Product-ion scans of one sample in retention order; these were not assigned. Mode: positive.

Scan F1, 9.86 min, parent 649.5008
184.068: 9.1
252.268: 13.4
264.267: 100.0
265.174: 4.7
265.268: 19.1
282.274: 14.7
335.217: 6.6
408.380: 4.9
528.416: 5.3
529.454: 6.4
587.440: 11.6
588.434: 5.1
589.478: 13.8
646.623: 6.7
647.473: 31.7
647.554: 12.1
647.629: 5.7
649.499: 41.4

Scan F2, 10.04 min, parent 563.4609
254.249: 17.5
282.313: 42.7
284.293: 20.5
296.293: 23.7
297.293: 15.8
297.341: 14.9
417.344: 16.6
443.386: 18.8
501.384: 36.9
502.388: 17.9
503.405: 44.4
503.441: 59.5
504.439: 21.1
516.449: 17.1
520.580: 99.8
521.585: 38.8
561.439: 38.2
563.464: 100.0

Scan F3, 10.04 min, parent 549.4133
268.298: 21.7
282.277: 100.0
282.307: 20.9
283.273: 36.4
284.256: 52.9
322.197: 61.2
487.376: 57.9
487.415: 19.0
489.397: 37.4
490.392: 19.5
490.431: 22.6
492.552: 85.3
493.548: 51.0
508.545: 37.6
532.554: 19.3
547.392: 30.7
547.433: 35.5
549.415: 85.7

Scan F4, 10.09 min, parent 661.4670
118.086: 22.5
119.089: 28.5
144.101: 20.9
174.154: 19.3
219.174: 21.8
357.368: 22.8
489.520: 22.2
510.561: 20.3
541.428: 32.9
551.342: 21.2
591.503: 22.2
601.435: 30.7
601.467: 22.8
603.464: 29.7
658.600: 19.6
659.502: 21.5
659.608: 34.8
661.475: 100.0

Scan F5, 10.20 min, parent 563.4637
149.023: 9.4
265.140: 5.9
266.285: 5.4
268.295: 7.0
282.312: 31.3
283.323: 5.7
284.290: 8.8
305.219: 5.0
352.335: 5.1
501.390: 31.7
502.394: 18.0
503.441: 42.9
504.444: 19.2
520.581: 26.8
534.576: 7.2
561.281: 5.4
561.410: 46.0
563.464: 100.0

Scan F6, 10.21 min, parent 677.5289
133.092: 9.4
184.072: 100.0
205.190: 9.1
264.275: 10.2
285.290: 9.7
326.265: 9.0
536.508: 16.5
538.502: 11.2
616.466: 20.5
617.513: 9.1
618.520: 12.7
673.558: 10.6
674.597: 19.0
675.410: 10.6
675.485: 40.1
675.593: 31.9
675.660: 15.4
677.528: 75.4

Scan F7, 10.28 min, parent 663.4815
111.099: 16.7
184.073: 15.8
226.249: 15.3
227.084: 16.0
235.125: 14.2
264.270: 14.0
495.262: 14.0
521.440: 22.7
523.493: 18.3
543.428: 18.8
576.461: 14.2
603.466: 22.4
659.509: 14.4
660.629: 28.8
661.468: 88.3
661.526: 21.5
661.645: 17.8
663.480: 100.0

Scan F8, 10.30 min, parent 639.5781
93.069: 14.4
100.117: 11.9
114.126: 13.1
135.070: 12.8
145.062: 12.1
167.145: 10.6
258.281: 9.8
264.271: 11.9
282.279: 13.4
283.268: 10.8
289.148: 10.8
294.245: 15.6
356.366: 11.6
357.342: 10.1
395.347: 9.8
525.589: 10.1
637.551: 11.1
639.581: 100.0

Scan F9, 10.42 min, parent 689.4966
148.080: 11.5
207.139: 12.4
209.108: 12.7
209.154: 13.4
213.111: 14.9
217.157: 10.0
281.025: 10.5
308.345: 11.5
361.377: 11.4
403.271: 9.7
510.571: 9.5
534.591: 11.7
555.071: 10.2
673.526: 11.2
686.512: 10.5
687.489: 18.3
687.557: 16.5
689.500: 100.0

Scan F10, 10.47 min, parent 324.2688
93.071: 8.9
113.024: 7.0
113.043: 7.7
128.061: 7.3
146.023: 8.5
161.130: 6.1
162.138: 6.1
181.049: 6.8
193.158: 7.0
240.262: 6.3
267.121: 8.1
267.157: 6.3
267.248: 6.4
294.315: 6.4
306.188: 6.4
322.230: 7.5
322.306: 7.3
324.269: 100.0

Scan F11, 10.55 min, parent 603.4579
123.092: 22.6
124.039: 13.0
124.087: 62.3
125.072: 33.2
154.088: 11.8
351.258: 13.8
402.406: 14.7
439.409: 15.2
466.525: 15.6
483.416: 18.3
484.418: 16.1
533.476: 16.1
542.425: 16.3
543.438: 68.3
545.452: 21.0
600.589: 13.6
601.441: 27.0
603.459: 100.0

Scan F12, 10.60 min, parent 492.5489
111.116: 20.1
162.087: 16.6
226.262: 18.4
228.233: 18.9
242.286: 50.1
252.264: 16.9
254.245: 28.9
256.268: 38.8
270.314: 18.7
331.836: 20.4
361.201: 22.2
402.302: 20.7
402.434: 19.8
422.445: 18.1
463.491: 19.5
490.426: 33.8
490.528: 38.5
492.546: 100.0

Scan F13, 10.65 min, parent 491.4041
113.094: 42.1
139.145: 54.1
187.001: 48.1
198.030: 41.4
236.237: 40.6
242.282: 100.0
254.239: 47.4
254.284: 52.6
255.154: 51.9
279.727: 43.6
293.294: 49.6
296.301: 54.1
315.218: 45.1
450.394: 51.9
463.500: 64.7
474.438: 39.9
489.301: 67.7
489.407: 59.4

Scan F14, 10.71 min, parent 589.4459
235.240: 7.8
282.277: 9.1
307.308: 7.2
308.295: 22.5
309.324: 13.5
310.308: 13.5
311.311: 9.6
325.321: 14.4
327.338: 15.5
469.430: 7.9
529.422: 52.2
530.431: 17.8
531.474: 24.3
532.476: 10.5
545.373: 7.2
587.425: 11.0
587.549: 43.9
589.447: 100.0

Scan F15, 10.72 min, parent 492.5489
100.063: 13.3
122.064: 12.9
125.089: 12.2
198.217: 12.2
228.263: 12.4
240.268: 20.8
242.282: 33.7
254.241: 20.8
254.280: 17.6
266.142: 14.0
377.347: 14.4
382.403: 12.9
422.396: 15.5
451.399: 13.1
474.451: 12.4
478.484: 14.2
490.534: 30.5
492.549: 100.0

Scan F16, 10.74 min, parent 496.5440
124.114: 7.2
133.090: 5.3
240.263: 7.8
254.282: 15.1
258.283: 5.0
268.296: 14.7
269.310: 4.6
282.316: 12.6
287.310: 6.0
381.148: 4.9
422.397: 10.2
478.455: 5.1
478.531: 19.9
479.463: 6.3
479.544: 5.0
494.536: 12.8
494.570: 37.0
496.544: 100.0

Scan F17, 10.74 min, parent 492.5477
121.098: 7.8
188.120: 8.9
231.095: 8.7
240.270: 14.2
254.250: 16.0
268.302: 17.3
270.316: 15.0
271.323: 10.3
309.331: 8.2
422.401: 7.9
431.378: 8.1
432.381: 13.8
436.372: 7.9
462.694: 7.9
476.477: 10.6
490.417: 10.6
490.533: 16.0
492.550: 100.0

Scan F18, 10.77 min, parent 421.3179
96.924: 11.7
122.064: 17.5
146.098: 12.8
158.146: 11.7
182.088: 16.2
195.092: 11.7
211.086: 26.4
233.100: 13.6
242.246: 12.2
268.299: 11.9
273.117: 16.2
303.109: 15.6
319.304: 12.6
350.338: 11.9
376.270: 19.4
419.190: 12.4
419.226: 12.4
421.321: 100.0

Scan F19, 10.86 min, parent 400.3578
91.051: 8.5
109.101: 6.6
125.094: 8.3
132.088: 6.5
161.128: 7.6
187.110: 8.1
204.181: 6.1
211.107: 8.3
235.166: 7.5
236.237: 8.5
239.241: 7.8
283.245: 10.8
330.090: 6.5
359.148: 7.6
363.183: 7.6
384.318: 7.1
398.271: 9.0
400.360: 100.0

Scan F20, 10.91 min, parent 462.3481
95.090: 16.3
97.101: 23.2
99.109: 21.0
107.084: 18.8
109.099: 16.7
125.129: 21.0
133.056: 31.5
161.130: 18.5
170.187: 18.1
189.155: 18.5
201.164: 20.3
227.181: 18.5
231.210: 17.4
259.237: 19.6
267.285: 16.3
270.277: 19.6
367.336: 30.8
462.351: 100.0

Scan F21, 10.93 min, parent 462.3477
110.106: 12.1
131.089: 11.0
136.109: 11.0
145.098: 12.1
189.166: 12.8
211.020: 12.1
218.184: 17.9
227.181: 11.4
238.252: 11.2
242.279: 24.7
256.212: 11.9
259.247: 14.4
267.994: 11.0
297.259: 12.3
367.321: 12.8
420.274: 12.6
431.250: 13.0
462.354: 100.0

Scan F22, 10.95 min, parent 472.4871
104.978: 12.0
131.082: 11.6
134.069: 12.0
137.131: 10.0
147.128: 16.3
166.103: 9.8
179.115: 12.8
209.228: 10.5
253.144: 10.0
258.271: 10.2
269.114: 11.1
277.170: 9.6
289.286: 12.2
361.200: 11.1
375.149: 10.0
469.544: 11.6
470.526: 10.4
472.486: 100.0

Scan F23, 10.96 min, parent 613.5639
107.061: 12.9
109.104: 16.1
123.115: 15.9
135.116: 12.5
138.066: 13.1
165.111: 13.1
165.159: 14.1
282.306: 12.9
286.314: 17.3
289.296: 12.2
308.290: 11.8
335.342: 18.0
336.322: 16.1
353.356: 15.7
557.457: 14.5
610.661: 12.7
610.784: 14.5
613.563: 100.0

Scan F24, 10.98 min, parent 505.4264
97.108: 52.5
113.096: 57.6
131.086: 59.3
140.146: 50.0
172.168: 50.0
242.244: 52.5
251.158: 47.5
252.281: 66.9
256.256: 45.8
258.275: 45.8
268.265: 59.3
279.189: 50.8
284.292: 77.1
396.743: 50.8
445.406: 64.4
460.392: 54.2
503.396: 100.0
503.444: 86.4

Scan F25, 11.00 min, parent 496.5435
124.108: 5.6
226.245: 3.5
240.266: 8.8
244.261: 7.9
254.282: 16.5
258.276: 6.0
268.296: 9.4
272.293: 8.1
282.316: 8.0
286.309: 4.9
378.411: 3.5
422.394: 8.2
423.395: 4.0
464.499: 3.7
478.530: 10.3
493.552: 6.5
494.558: 19.0
496.544: 100.0

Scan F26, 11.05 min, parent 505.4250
96.081: 36.8
124.089: 38.0
137.059: 38.6
182.188: 39.2
195.178: 39.2
254.286: 54.4
256.263: 53.8
258.281: 42.7
268.259: 63.1
269.258: 43.3
324.204: 38.0
419.426: 42.1
443.444: 38.0
445.393: 71.3
446.408: 45.6
503.441: 70.2
503.539: 44.4
505.423: 100.0

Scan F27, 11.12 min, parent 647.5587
124.089: 14.8
126.107: 12.3
131.084: 13.4
206.948: 13.2
262.245: 17.9
264.267: 100.0
265.273: 16.5
282.276: 70.9
301.300: 14.3
373.318: 13.7
382.379: 12.8
510.558: 17.5
538.592: 13.7
585.490: 14.1
630.621: 13.2
645.505: 28.6
645.513: 27.3
647.557: 39.6

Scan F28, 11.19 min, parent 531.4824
107.092: 17.9
178.119: 18.1
231.213: 13.2
278.239: 14.6
279.227: 26.7
319.151: 15.1
347.259: 14.6
350.373: 13.7
367.217: 12.8
368.170: 14.6
461.463: 13.5
472.451: 13.0
487.410: 14.4
528.549: 13.0
529.369: 24.1
529.412: 27.8
529.544: 16.9
531.484: 100.0

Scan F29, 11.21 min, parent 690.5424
147.111: 16.3
165.090: 18.2
257.001: 14.1
337.279: 15.6
478.428: 16.3
488.503: 15.1
550.517: 17.0
551.509: 14.6
560.502: 34.3
562.511: 17.0
627.481: 16.8
628.540: 18.7
629.483: 17.3
629.519: 19.9
642.594: 20.4
687.545: 22.5
688.544: 21.8
690.542: 100.0

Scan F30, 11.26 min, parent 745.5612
165.110: 7.8
184.072: 100.0
185.072: 9.9
207.120: 9.0
221.127: 7.2
265.263: 6.8
465.324: 7.6
560.494: 7.1
603.537: 29.3
604.530: 7.7
605.547: 11.0
605.685: 7.5
606.553: 16.3
607.571: 7.7
608.580: 6.9
664.498: 6.8
743.623: 17.6
745.568: 12.6

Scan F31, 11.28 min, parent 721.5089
164.011: 14.2
184.072: 100.0
185.079: 25.4
362.282: 15.0
420.429: 14.8
551.329: 25.6
552.336: 21.3
577.512: 17.9
578.519: 19.3
579.521: 18.7
607.386: 67.3
659.514: 21.1
663.455: 18.7
664.452: 35.4
685.440: 56.1
717.570: 18.1
718.510: 15.9
719.557: 41.7

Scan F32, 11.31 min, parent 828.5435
124.087: 12.5
125.068: 2.4
163.095: 2.9
164.116: 2.2
165.112: 9.6
166.097: 100.0
167.098: 10.9
168.113: 2.5
184.072: 3.7

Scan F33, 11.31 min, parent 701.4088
119.086: 17.7
137.131: 14.9
166.094: 24.3
184.071: 57.8
253.068: 30.7
264.273: 25.7
295.189: 13.4
325.270: 13.4
339.282: 21.5
339.335: 17.7
364.260: 14.1
507.535: 14.6
563.553: 20.5
578.502: 13.4
642.595: 14.9
644.517: 14.4
699.500: 14.4
701.409: 100.0

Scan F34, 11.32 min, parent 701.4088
95.088: 9.3
121.104: 11.1
123.121: 10.8
139.150: 11.9
155.009: 10.0
184.072: 85.8
185.078: 11.1
237.080: 13.8
261.260: 12.2
281.171: 9.8
321.178: 9.3
337.265: 12.2
339.291: 16.3
373.371: 10.6
510.476: 10.9
563.514: 11.1
645.540: 9.3
701.407: 100.0

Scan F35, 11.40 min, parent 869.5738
124.086: 6.8
130.083: 4.7
149.064: 4.7
150.069: 8.0
165.113: 7.3
166.098: 7.1
166.118: 4.6
204.115: 5.4
204.140: 9.3
205.104: 13.6
207.123: 100.0
208.107: 26.6
208.175: 5.5
208.901: 4.7
209.056: 4.9
209.107: 45.4
210.114: 9.1
211.093: 4.9

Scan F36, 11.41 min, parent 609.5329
131.992: 10.0
136.039: 14.5
184.119: 11.2
221.085: 9.0
229.150: 10.2
248.112: 15.7
284.290: 10.8
311.298: 11.0
351.344: 11.8
427.415: 10.8
433.304: 11.0
535.511: 9.0
548.450: 9.8
551.329: 9.2
569.396: 13.1
606.478: 9.2
606.586: 14.7
609.533: 100.0

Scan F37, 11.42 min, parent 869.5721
105.919: 7.0
107.074: 6.1
148.089: 5.5
150.064: 15.9
163.109: 5.5
165.114: 17.7
166.092: 7.5
203.127: 8.1
204.119: 16.1
205.110: 15.4
205.140: 14.6
207.122: 100.0
208.108: 30.6
209.104: 62.5
209.202: 6.0
210.108: 7.7
211.161: 6.0
685.440: 6.3

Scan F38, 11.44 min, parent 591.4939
109.099: 13.8
123.116: 12.6
252.264: 15.7
264.267: 56.4
299.298: 13.6
306.275: 23.8
307.311: 27.0
308.282: 16.8
309.297: 19.1
311.308: 12.6
327.357: 11.9
447.470: 12.6
531.473: 32.4
532.469: 14.5
588.543: 19.3
589.467: 21.9
589.542: 19.4
591.494: 100.0

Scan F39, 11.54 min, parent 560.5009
268.296: 5.9
271.090: 5.4
282.276: 8.5
282.316: 5.8
283.277: 6.0
284.280: 4.8
289.110: 5.7
304.261: 4.8
306.274: 11.3
307.278: 4.9
323.303: 4.8
404.330: 4.9
514.292: 4.9
517.435: 5.5
557.578: 6.7
558.557: 44.4
558.651: 6.3
560.500: 100.0

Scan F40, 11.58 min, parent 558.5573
151.111: 15.2
162.052: 14.2
167.091: 12.5
214.179: 14.2
251.180: 14.2
280.172: 17.7
282.152: 12.5
282.279: 16.4
306.276: 27.4
310.313: 13.0
317.204: 14.5
345.288: 17.2
351.220: 13.2
499.437: 17.9
515.456: 12.5
516.497: 14.0
556.575: 44.8
558.560: 100.0

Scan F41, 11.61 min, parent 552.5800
240.265: 15.0
254.280: 16.7
256.271: 9.6
268.296: 52.0
270.276: 11.6
282.313: 24.4
296.301: 10.2
305.110: 9.8
492.548: 100.0
493.551: 28.1
494.563: 22.3
495.577: 9.6
507.572: 14.3
508.569: 11.1
519.562: 12.9
534.559: 25.7
534.593: 16.4
550.630: 36.2

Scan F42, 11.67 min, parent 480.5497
153.169: 2.2
201.170: 2.2
228.264: 3.8
240.266: 3.5
242.283: 2.3
254.284: 4.7
256.295: 5.3
258.286: 2.4
265.138: 2.3
272.333: 2.5
283.286: 2.2
286.309: 2.2
333.352: 2.2
349.338: 2.3
386.332: 2.4
390.426: 2.2
443.305: 2.6
480.550: 100.0

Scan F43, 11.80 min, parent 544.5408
123.043: 10.1
124.088: 9.7
167.143: 13.8
238.101: 12.5
249.247: 10.3
284.300: 10.3
309.166: 10.6
399.286: 9.4
401.262: 11.4
410.437: 9.5
499.448: 9.4
506.510: 16.5
523.521: 19.4
524.545: 13.8
529.392: 10.8
541.554: 76.7
541.601: 100.0
542.563: 79.6

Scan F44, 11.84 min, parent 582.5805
254.280: 62.2
268.297: 31.3
282.281: 25.1
282.312: 39.9
297.330: 30.6
298.310: 53.1
311.291: 61.1
312.298: 30.3
316.336: 22.8
325.206: 19.9
448.492: 19.9
494.537: 18.1
520.584: 29.8
521.585: 28.5
522.593: 18.4
579.594: 19.4
580.351: 22.8
582.578: 100.0

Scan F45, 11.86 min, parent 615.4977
123.111: 16.1
124.087: 15.4
132.106: 14.0
134.025: 17.3
136.118: 14.4
181.124: 15.1
231.134: 15.8
273.189: 16.3
287.312: 16.1
336.284: 15.4
360.271: 14.0
425.293: 15.1
494.563: 24.4
557.456: 17.7
558.486: 20.1
559.462: 16.8
559.511: 22.2
615.493: 100.0

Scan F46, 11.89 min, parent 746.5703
124.084: 31.7
164.017: 19.2
184.072: 100.0
185.078: 21.4
193.082: 17.5
265.251: 18.1
267.009: 17.2
337.272: 16.4
355.234: 16.4
494.567: 51.7
603.551: 41.1
605.548: 79.2
606.545: 31.1
620.531: 25.3
743.633: 35.5
744.637: 23.6
744.848: 19.4
746.567: 35.8

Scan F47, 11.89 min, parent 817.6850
98.102: 16.7
124.093: 13.8
139.096: 14.3
184.073: 100.0
184.112: 16.9
185.077: 21.7
256.957: 14.5
267.171: 16.7
494.583: 29.1
495.554: 19.8
525.594: 14.5
556.300: 19.0
689.627: 18.8
797.643: 14.8
814.809: 19.8
815.646: 36.7
815.768: 21.2
817.685: 56.0

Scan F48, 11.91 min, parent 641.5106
104.069: 14.5
111.116: 12.9
123.114: 17.3
132.100: 11.8
252.270: 14.9
264.263: 31.8
265.268: 22.7
282.280: 25.5
284.288: 17.3
285.287: 12.2
362.308: 12.5
409.262: 12.5
459.444: 20.0
478.577: 11.6
561.615: 13.1
585.491: 23.7
602.601: 12.9
641.513: 100.0

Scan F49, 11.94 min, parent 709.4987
217.110: 12.9
283.319: 12.0
339.294: 12.7
347.217: 12.9
354.990: 13.7
356.237: 11.8
435.363: 12.7
494.563: 12.9
495.556: 13.3
496.563: 15.2
573.507: 12.7
641.357: 12.7
641.510: 100.0
642.516: 27.2
643.546: 17.4
648.090: 12.9
705.602: 15.5
706.575: 16.3

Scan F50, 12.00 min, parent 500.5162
108.088: 7.9
164.080: 7.8
217.198: 7.8
241.266: 11.0
243.294: 8.5
254.276: 7.3
255.055: 7.6
264.275: 6.8
273.294: 10.9
286.305: 16.1
362.308: 6.7
376.324: 6.9
453.381: 8.0
465.512: 8.1
479.541: 8.9
497.570: 100.0
498.568: 33.3
500.516: 65.0

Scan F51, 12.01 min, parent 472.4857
95.084: 9.6
109.078: 11.8
130.064: 10.4
184.978: 10.8
216.972: 10.6
224.974: 9.0
269.296: 8.8
287.268: 10.6
288.033: 11.0
301.137: 10.4
303.145: 13.8
325.163: 10.2
339.173: 9.0
370.195: 10.2
377.277: 12.2
469.308: 10.0
469.453: 13.4
472.486: 100.0

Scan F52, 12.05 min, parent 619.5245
113.130: 11.4
117.056: 12.0
124.089: 11.0
153.107: 12.2
264.269: 30.0
312.295: 10.7
447.247: 11.4
495.567: 14.1
546.826: 11.9
557.495: 27.5
558.501: 14.6
559.501: 37.0
560.506: 18.2
604.530: 11.4
616.516: 22.9
616.557: 11.9
617.503: 43.2
619.523: 100.0

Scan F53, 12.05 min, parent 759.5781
126.138: 4.1
184.071: 100.0
185.076: 6.6
195.208: 4.2
224.110: 4.0
311.256: 4.9
313.276: 4.6
337.271: 9.7
339.288: 9.5
340.287: 5.1
494.570: 5.4
617.590: 5.5
619.586: 5.0
699.500: 4.1
699.583: 4.6
700.587: 5.4
757.639: 10.6
759.570: 32.3

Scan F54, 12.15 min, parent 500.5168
111.119: 8.6
130.162: 9.0
226.180: 8.7
255.284: 9.9
259.282: 8.9
268.301: 12.8
269.297: 13.2
301.734: 9.7
316.719: 10.0
479.529: 11.2
480.541: 11.5
481.460: 9.0
496.525: 14.6
497.571: 72.4
498.458: 8.9
498.550: 22.6
498.569: 22.5
500.519: 100.0

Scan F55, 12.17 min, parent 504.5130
95.082: 10.3
124.085: 9.8
177.099: 12.2
191.106: 16.7
193.115: 13.4
201.096: 18.7
212.250: 14.5
240.268: 16.7
267.193: 12.7
268.295: 16.1
270.318: 10.3
280.256: 11.3
297.324: 10.3
303.186: 10.5
501.519: 35.6
502.373: 9.8
502.513: 18.0
504.511: 100.0

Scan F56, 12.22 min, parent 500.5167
111.122: 12.8
123.041: 14.2
137.112: 21.1
177.091: 14.2
179.062: 12.8
225.034: 13.5
225.105: 14.2
255.284: 31.8
256.294: 17.1
273.294: 19.7
279.148: 14.0
282.316: 13.7
311.140: 13.3
339.288: 13.3
479.544: 20.1
497.569: 96.4
498.552: 42.7
500.515: 100.0

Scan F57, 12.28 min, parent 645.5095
98.983: 23.2
109.099: 34.0
111.122: 28.0
237.181: 23.2
262.258: 24.0
264.263: 60.4
280.258: 26.0
309.288: 40.0
327.338: 24.8
525.464: 26.4
578.486: 24.0
585.485: 91.2
585.523: 100.0
586.478: 69.6
586.587: 23.6
587.538: 68.8
588.529: 30.4
643.583: 36.0

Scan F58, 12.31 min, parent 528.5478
98.096: 13.7
107.047: 15.2
113.119: 13.3
151.111: 14.0
166.095: 19.7
203.071: 13.0
205.195: 13.5
237.148: 13.7
264.273: 15.4
270.316: 20.6
444.334: 16.6
452.479: 14.0
471.453: 15.6
513.530: 13.0
525.576: 65.6
526.583: 40.3
526.637: 19.9
528.549: 100.0

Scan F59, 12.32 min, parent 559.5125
158.967: 11.8
165.113: 13.7
166.095: 11.8
168.118: 11.4
178.119: 13.3
235.131: 12.5
282.275: 39.6
284.951: 13.9
291.237: 11.2
294.277: 12.2
299.302: 14.5
308.294: 23.9
325.316: 18.8
352.271: 11.2
453.503: 11.6
556.582: 13.7
557.576: 14.9
559.514: 100.0

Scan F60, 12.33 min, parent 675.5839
97.079: 14.0
125.089: 14.7
132.099: 24.8
140.108: 14.4
184.069: 23.4
185.092: 15.6
265.160: 14.4
313.271: 21.0
326.329: 13.7
466.392: 14.4
494.564: 18.0
568.443: 15.8
613.529: 19.6
615.565: 23.6
672.623: 35.7
673.540: 40.7
673.632: 50.3
675.586: 100.0

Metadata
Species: Homo sapiens
Mass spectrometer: maXis
Study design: Sputum from cystic fibrosis patients was cultured at different pH values (5 to 8.5) to see how pH changes the sputum metabolome. Each patient sample is compared across the pH series, with uncultured sputum and a control series (Con) also included.
Material: cystic fibrosis sputum
Clinical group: cystic fibrosis
Dose: pH 7
Treatment: culture in medium at set pH
Study: WinCF pH Experiment Dec 2015
Repository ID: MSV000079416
